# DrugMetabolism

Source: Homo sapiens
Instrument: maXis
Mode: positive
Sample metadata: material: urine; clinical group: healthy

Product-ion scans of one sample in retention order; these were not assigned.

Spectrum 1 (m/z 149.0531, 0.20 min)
149.057 46
146.025 12
131.088 9
130.964 14
128.019 100
110.006 41
100.020 9
86.990 9
84.957 17
82.013 10

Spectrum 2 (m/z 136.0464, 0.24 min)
136.046 100
76.925 2
76.073 3
76.038 2

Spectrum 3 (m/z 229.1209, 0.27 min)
229.119 100
211.117 3
182.089 4
170.042 4
166.097 4
132.065 19
123.068 3
117.063 3
114.066 8
114.040 4

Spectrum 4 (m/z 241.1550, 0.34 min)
241.155 100
223.067 3
222.098 3
196.083 12
188.917 2
179.081 3
178.072 2
166.067 3
165.061 4
108.947 2

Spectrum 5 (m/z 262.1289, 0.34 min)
262.131 100
203.046 13
201.046 6
180.105 6
164.035 6
144.101 7
136.073 5
125.916 6
86.029 5
85.024 15

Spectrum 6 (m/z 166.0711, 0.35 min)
166.073 100
164.018 7
151.041 10
149.044 6
148.035 7
139.022 6
137.955 6
124.048 17
123.036 6
102.964 6

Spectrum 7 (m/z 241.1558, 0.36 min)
241.155 100
222.099 3
198.130 2
196.084 8
183.100 2
182.079 6
179.054 2
165.063 3
162.015 2
148.074 2

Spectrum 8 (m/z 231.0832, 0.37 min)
231.081 100
229.156 38
212.139 19
211.081 14
195.969 12
171.081 13
169.004 13
126.062 14
125.078 11
116.071 12

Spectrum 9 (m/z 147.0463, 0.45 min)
129.033 4
129.014 5
105.075 6
105.047 3
104.062 4
100.044 4
87.063 11
87.039 12
86.057 100
84.066 4

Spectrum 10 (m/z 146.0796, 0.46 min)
146.077 15
129.016 3
128.068 8
127.040 3
111.003 3
104.053 6
100.995 6
86.056 100

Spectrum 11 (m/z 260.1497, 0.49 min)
260.152 100
243.098 8
231.987 10
216.037 8
212.944 10
201.079 8
193.935 8
172.944 7
155.016 7
85.023 15

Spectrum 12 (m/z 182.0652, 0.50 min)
163.025 16
159.964 100
150.052 15
141.953 23
140.952 23
135.089 22
132.006 21
126.027 15
125.070 18
84.957 16

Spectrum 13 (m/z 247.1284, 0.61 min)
247.131 55
230.101 11
229.109 9
194.012 8
185.993 7
184.103 11
130.053 23
118.083 100
102.026 8
84.036 11

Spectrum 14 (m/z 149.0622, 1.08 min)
149.059 100
125.032 9
116.969 9
105.031 13
89.055 7
84.953 8

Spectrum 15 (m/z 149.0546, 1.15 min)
149.058 100
122.018 8
120.987 5
105.030 9
103.077 7
78.993 8

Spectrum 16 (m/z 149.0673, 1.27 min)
130.008 100
105.017 100

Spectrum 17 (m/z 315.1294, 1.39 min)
286.907 7
266.897 5
244.971 5
232.978 5
213.010 11
174.010 5
151.109 5
150.063 17
149.059 100
105.034 7

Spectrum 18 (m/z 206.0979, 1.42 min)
189.074 18
188.070 100
170.060 5
146.059 10
145.085 5
144.991 4
144.079 8
132.078 5
124.079 5
118.058 9

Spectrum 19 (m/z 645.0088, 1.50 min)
645.006 100
642.975 21
572.874 24
540.014 22
522.018 30
504.815 23
468.836 33
372.813 25
145.047 23
136.073 24

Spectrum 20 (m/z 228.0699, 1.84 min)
228.070 100
204.967 10
198.074 4
185.929 5
181.954 11
181.069 4
163.057 5
146.961 5
116.065 5
105.033 6

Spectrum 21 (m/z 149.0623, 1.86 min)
149.059 100
143.995 8
138.046 4
135.030 6
122.037 10
105.033 18
97.985 6

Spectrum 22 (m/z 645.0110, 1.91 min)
645.014 100
611.752 35
538.714 26
534.579 28
514.250 22
508.817 25
480.748 22
450.787 22
338.976 26
238.194 34

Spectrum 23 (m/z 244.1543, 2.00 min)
244.157 100
240.924 9
200.975 5
185.081 54
185.058 6
172.938 8
158.094 6
101.056 7
85.026 24
83.042 8

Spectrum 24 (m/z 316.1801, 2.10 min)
292.888 7
270.928 6
232.983 9
215.005 6
164.923 6
160.955 7
155.070 12
150.063 19
149.056 100
105.026 11

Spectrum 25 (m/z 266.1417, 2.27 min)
266.138 100
260.076 11
249.038 8
215.026 7
207.066 24
205.040 11
204.076 7
130.052 10
107.050 9
85.027 25

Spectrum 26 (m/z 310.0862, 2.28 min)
310.086 20
304.034 3
199.028 4
183.036 5
182.045 3
181.042 100
166.021 3
130.047 11
123.065 3
88.036 3

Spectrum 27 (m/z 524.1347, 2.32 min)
524.129 100
522.151 72
512.287 10
349.099 11
348.138 10
348.099 12
346.120 43
194.097 11
193.083 10
182.057 14

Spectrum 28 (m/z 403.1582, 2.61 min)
403.161 74
369.995 10
345.032 10
292.981 11
228.128 10
227.126 100
227.083 11
208.854 9
163.073 20
150.950 9

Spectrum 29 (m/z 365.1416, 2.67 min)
323.100 100
281.843 74
276.980 94
273.100 54
233.117 66
215.051 54
190.086 77
188.074 94
173.147 86
170.053 74

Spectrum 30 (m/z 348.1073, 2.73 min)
199.063 8
198.058 100
182.046 7
180.051 9
168.101 32
165.025 4
152.089 18
151.097 45
150.089 7
136.073 17

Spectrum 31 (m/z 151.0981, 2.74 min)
151.098 100
137.075 8
136.073 63
135.036 2
133.012 4
131.928 3
121.085 5
120.078 5

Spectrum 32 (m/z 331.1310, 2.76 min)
331.131 100
316.107 3
315.123 2
298.145 3
287.165 2
283.127 4
272.145 3
271.138 2
258.133 4
149.059 12

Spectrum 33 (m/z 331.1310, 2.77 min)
331.132 100
316.108 4
298.154 1
284.134 2
283.126 5
258.128 2
230.134 1
215.118 2
180.044 1
149.058 13

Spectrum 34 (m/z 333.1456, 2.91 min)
333.146 100
331.211 10
331.129 69
300.173 13
271.204 8
182.063 43
168.097 10
152.090 9
150.090 10
149.057 41

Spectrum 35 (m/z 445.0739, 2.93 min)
407.215 8
366.120 31
365.118 30
323.061 6
300.168 20
285.151 14
183.065 26
182.062 100
151.094 10
150.087 7

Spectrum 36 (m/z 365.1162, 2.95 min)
310.931 65
297.120 63
275.131 78
244.102 78
219.094 75
163.115 100
157.097 75
155.090 78
144.989 65
107.067 73

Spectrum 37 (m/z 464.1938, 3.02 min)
464.195 56
376.085 7
299.930 5
290.160 7
289.166 18
288.159 100
275.191 7
264.060 11
255.213 7
203.070 26

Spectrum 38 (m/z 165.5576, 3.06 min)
157.045 100
153.017 59
148.075 76
143.987 54
126.051 86
84.957 97

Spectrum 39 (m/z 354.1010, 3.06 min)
354.101 100
323.123 6
275.151 13
274.144 84
221.137 4
190.055 6
189.053 31
188.049 4
152.088 4
123.050 4

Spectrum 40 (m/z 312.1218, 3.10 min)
312.120 39
310.201 100
278.152 5
277.157 4
251.125 7
244.085 4
149.060 14
145.105 4
121.094 5
85.025 20

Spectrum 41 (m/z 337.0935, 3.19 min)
294.902 38
253.164 41
234.873 41
213.123 37
163.046 29
162.971 49
157.052 34
144.105 34
105.066 63
85.023 100

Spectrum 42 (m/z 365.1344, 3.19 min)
365.135 100
347.092 6
316.658 7
304.198 6
277.119 11
267.944 7
267.911 8
255.078 6
243.105 8
169.056 7

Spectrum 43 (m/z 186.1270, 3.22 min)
186.126 24
181.124 29
164.121 9
163.115 100
145.102 47
142.953 7
127.092 19
89.038 12
79.016 9
77.000 8

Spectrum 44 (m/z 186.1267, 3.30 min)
186.130 34
181.125 45
170.093 9
163.114 100
163.002 9
145.935 8
145.101 29
143.965 9
127.091 24
89.038 10

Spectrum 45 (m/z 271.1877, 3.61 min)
271.189 100
258.908 7
215.084 23
212.070 8
210.958 7
202.873 8
170.981 7
150.932 10
145.917 7
80.940 8

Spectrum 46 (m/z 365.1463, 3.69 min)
343.037 94
334.047 70
322.886 52
321.123 55
278.006 100
258.872 91
192.844 61
174.956 73

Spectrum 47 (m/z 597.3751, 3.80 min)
595.374 9
595.341 13
538.584 7
344.180 10
306.196 16
305.184 57
304.174 13
303.170 46
181.101 14
180.100 100

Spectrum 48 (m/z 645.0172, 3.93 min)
577.044 50
570.022 48
561.072 61
478.195 100
466.732 50
390.813 43
330.842 55
298.991 52
245.039 61
233.079 73

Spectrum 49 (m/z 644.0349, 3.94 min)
549.523 100
547.434 64
530.955 61
494.777 78
466.820 72
440.923 61
430.876 72
392.904 81
360.800 64
333.208 61

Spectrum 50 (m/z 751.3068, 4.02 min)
748.700 10
713.400 7
691.119 7
598.030 7
438.198 56
437.194 100
381.012 9
337.103 7
176.054 8
112.994 11

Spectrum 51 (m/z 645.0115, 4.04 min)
645.019 100
621.036 33
618.982 31
499.726 50
489.870 32
396.021 33
312.836 43
268.087 35
235.041 49
226.958 40

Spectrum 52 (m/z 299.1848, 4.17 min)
299.180 100
277.038 3
276.919 4
274.947 5
253.181 4
241.003 4
240.940 3
240.087 4
195.117 5
132.955 4

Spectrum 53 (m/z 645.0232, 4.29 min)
643.040 74
605.008 58
601.002 47
586.978 66
553.168 42
417.904 55
399.998 100
378.871 68
265.083 47
213.136 87

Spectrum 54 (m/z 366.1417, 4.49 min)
366.142 96
364.208 88
305.114 73
277.902 65
235.163 45
215.000 45
213.027 43
212.964 57
207.934 69
199.015 100

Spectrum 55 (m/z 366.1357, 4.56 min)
366.137 100
349.201 13
347.186 18
322.924 10
305.933 10
276.806 8
275.089 12
261.118 14
260.893 16

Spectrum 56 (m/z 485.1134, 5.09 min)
485.115 100
366.080 3
354.980 2
299.066 3
282.275 2
279.081 3
244.196 2
227.045 3
225.061 3
190.999 3

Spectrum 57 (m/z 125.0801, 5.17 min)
125.082 100
116.963 9

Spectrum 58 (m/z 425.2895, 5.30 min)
425.288 100
423.181 9
371.852 10
366.137 6
365.134 5
318.050 6
309.919 7
279.122 7
236.995 8
136.041 8

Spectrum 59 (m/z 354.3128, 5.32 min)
349.311 13
332.305 27
331.304 100
329.300 10
313.289 17
271.140 10
147.084 16
125.129 9
115.068 8
77.002 12

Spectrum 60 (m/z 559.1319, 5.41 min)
559.131 100
523.324 4
373.089 10
372.105 5
359.988 4
357.062 8
337.095 5
287.000 5
225.061 4
223.061 5

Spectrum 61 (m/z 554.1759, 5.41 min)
551.633 52
550.626 28
372.103 47
371.102 100
356.072 27
355.078 67
300.060 34
299.061 33
224.061 28
223.064 81

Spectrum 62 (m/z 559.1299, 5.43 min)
559.133 100
375.107 2
374.099 6
373.099 7
357.064 3
227.026 2
225.063 3
224.065 5
223.063 4
209.048 2

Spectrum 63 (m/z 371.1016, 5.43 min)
368.280 15
357.072 18
356.069 46
355.071 100
300.061 11
299.051 10
285.006 77
281.054 13
268.977 11
266.996 22

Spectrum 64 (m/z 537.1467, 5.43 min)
373.090 25
372.106 22
371.103 64
359.038 15
356.071 30
355.073 100
299.042 13
286.009 15
223.101 11
223.067 51

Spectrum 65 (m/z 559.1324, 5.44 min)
559.130 100
374.104 4
373.098 11
372.109 4
371.094 5
360.061 3
356.079 4
300.058 3
299.075 3
223.063 9

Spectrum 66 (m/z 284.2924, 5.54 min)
279.901 100
261.902 81
249.893 31
235.898 33
233.906 27
229.106 35
220.868 32
171.049 32
160.019 41
125.097 35

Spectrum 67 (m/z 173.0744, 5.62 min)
173.077 100
151.939 6
133.928 8

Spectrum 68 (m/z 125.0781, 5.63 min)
116.965 92
84.051 100
83.058 71

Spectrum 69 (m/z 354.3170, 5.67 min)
349.308 10
333.299 10
332.306 14
331.307 100
314.293 10
313.293 23
295.287 12
275.252 13
147.082 9
77.001 25

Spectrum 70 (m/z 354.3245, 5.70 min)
354.321 81
332.305 15
331.305 100
314.288 14
313.295 31
98.106 11
97.097 13
95.011 20
77.004 34
75.021 22

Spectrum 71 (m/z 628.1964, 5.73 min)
373.100 21
372.101 39
371.102 100
356.075 27
355.070 47
299.059 20
297.079 13
285.011 19
281.051 14
223.063 37

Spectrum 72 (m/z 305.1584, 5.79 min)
305.157 100
300.899 6
298.907 6
252.902 12
250.900 7
235.898 8
234.894 8
230.893 7
211.890 7
209.903 8

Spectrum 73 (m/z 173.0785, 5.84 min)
173.079 100
152.943 6
151.940 4

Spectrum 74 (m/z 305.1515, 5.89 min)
303.186 55
303.135 57
282.895 100
280.893 92
240.892 45
234.896 78
232.869 49
228.879 61
221.904 67
167.992 59

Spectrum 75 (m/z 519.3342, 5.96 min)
481.282 11
460.304 55
459.301 85
405.245 11
404.241 28
403.242 100
348.186 34
347.179 25
291.120 17
141.097 11

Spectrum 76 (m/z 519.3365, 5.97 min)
481.287 9
460.316 29
459.305 100
404.249 11
404.098 8
403.241 43
365.167 8
348.180 25
347.181 35
291.119 14

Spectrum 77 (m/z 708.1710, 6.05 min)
708.169 100
449.123 12
432.085 13
374.101 23
373.102 25
372.102 10
358.075 10
357.073 10
300.063 15
223.065 16

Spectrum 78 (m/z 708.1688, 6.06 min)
708.165 100
446.120 11
374.099 7
373.101 10
371.100 7
359.022 9
357.066 12
337.121 7
337.098 7
190.929 7

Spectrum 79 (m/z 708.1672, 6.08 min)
708.165 100
706.189 13
448.114 12
431.090 24
373.103 34
357.074 13
356.070 12
341.021 12
223.070 22
168.057 13

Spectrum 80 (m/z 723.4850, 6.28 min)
685.438 39
664.478 48
664.453 48
663.452 100
663.396 13
608.397 29
607.391 48
551.327 26
496.274 19
495.260 32

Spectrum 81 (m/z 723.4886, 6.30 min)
685.438 41
665.475 12
664.461 66
663.452 100
608.396 26
607.394 50
552.328 12
551.325 25
495.266 11
439.206 13

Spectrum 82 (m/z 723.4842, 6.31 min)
685.436 19
665.462 8
664.456 54
663.455 100
608.394 13
607.395 24
552.331 5
551.328 14
496.272 7
495.267 10

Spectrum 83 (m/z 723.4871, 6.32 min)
686.439 7
685.437 25
665.460 12
664.456 41
663.454 100
608.395 12
607.393 31
551.329 21
495.267 15
439.207 8

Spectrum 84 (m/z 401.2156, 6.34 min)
399.299 15
390.705 11
377.983 8
360.684 9
353.680 31
353.180 22
352.680 100
317.986 9
147.119 10
117.957 8

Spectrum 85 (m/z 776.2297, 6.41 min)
503.112 23
446.117 23
445.119 38
372.101 44
371.101 100
359.030 24
356.072 26
355.073 92
299.061 49
223.063 31

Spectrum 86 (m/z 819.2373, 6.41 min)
504.105 32
503.110 33
445.121 53
429.086 33
371.100 100
360.036 28
359.026 39
355.069 83
299.067 39
223.061 50

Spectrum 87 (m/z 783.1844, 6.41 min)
783.182 59
781.183 100
663.446 11
373.104 12
361.029 10
357.071 12
356.075 24
301.060 14
299.066 12
125.080 12

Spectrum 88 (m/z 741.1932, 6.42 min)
504.108 27
503.106 60
429.091 35
415.035 20
359.026 31
355.070 34
300.063 32
299.061 100
281.051 24
239.096 19

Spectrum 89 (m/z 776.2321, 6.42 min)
446.120 21
445.121 29
429.090 28
372.103 27
371.101 100
359.033 26
356.067 17
355.071 66
299.060 27
297.085 22

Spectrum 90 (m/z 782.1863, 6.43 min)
782.188 100
448.117 19
374.105 22
373.102 40
372.104 27
371.098 23
357.065 29
355.066 33
299.057 19
227.039 19

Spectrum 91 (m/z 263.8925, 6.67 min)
262.132 100
261.127 12
234.894 16
230.890 7
225.895 7
223.001 7
221.868 7
221.004 9
191.889 10
114.087 6

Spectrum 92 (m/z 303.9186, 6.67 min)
298.913 45
285.052 16
281.900 36
280.901 100
264.886 26
262.889 26
252.903 28
244.888 19
236.914 20
234.889 28

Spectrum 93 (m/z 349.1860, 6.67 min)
349.189 100
347.251 12
327.868 7
306.940 9
300.953 6
246.898 12
207.020 9
184.112 7
167.992 6
113.057 8

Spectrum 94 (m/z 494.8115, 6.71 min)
490.798 18
489.809 100
487.818 24
471.797 41
426.792 37
424.793 12
408.781 14
381.803 36
282.914 13
107.084 12

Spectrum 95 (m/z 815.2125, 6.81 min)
430.088 17
429.088 22
357.068 19
356.073 19
355.070 100
299.063 61
281.053 18
240.098 15
239.091 38
221.085 15

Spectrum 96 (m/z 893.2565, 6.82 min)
503.106 36
445.121 61
429.092 39
373.103 34
372.101 33
371.102 93
357.068 36
356.073 35
355.068 100
299.062 38

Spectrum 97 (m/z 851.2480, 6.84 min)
503.111 21
447.120 21
445.117 52
430.096 19
373.101 23
372.098 41
371.102 100
355.072 67
299.063 30
285.006 24

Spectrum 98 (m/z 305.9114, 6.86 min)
281.899 63
280.900 100
262.895 36
254.896 39
252.909 46
250.896 30
236.894 53
235.899 27
220.898 37
74.961 28

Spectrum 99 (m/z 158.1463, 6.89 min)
148.963 27
147.958 30
135.969 35
133.970 75
116.970 36
115.965 92
114.977 22
102.087 100

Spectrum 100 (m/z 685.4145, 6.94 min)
627.386 13
626.383 46
625.381 100
570.322 28
569.318 44
514.265 11
513.250 13
401.127 16
318.902 9
231.073 8
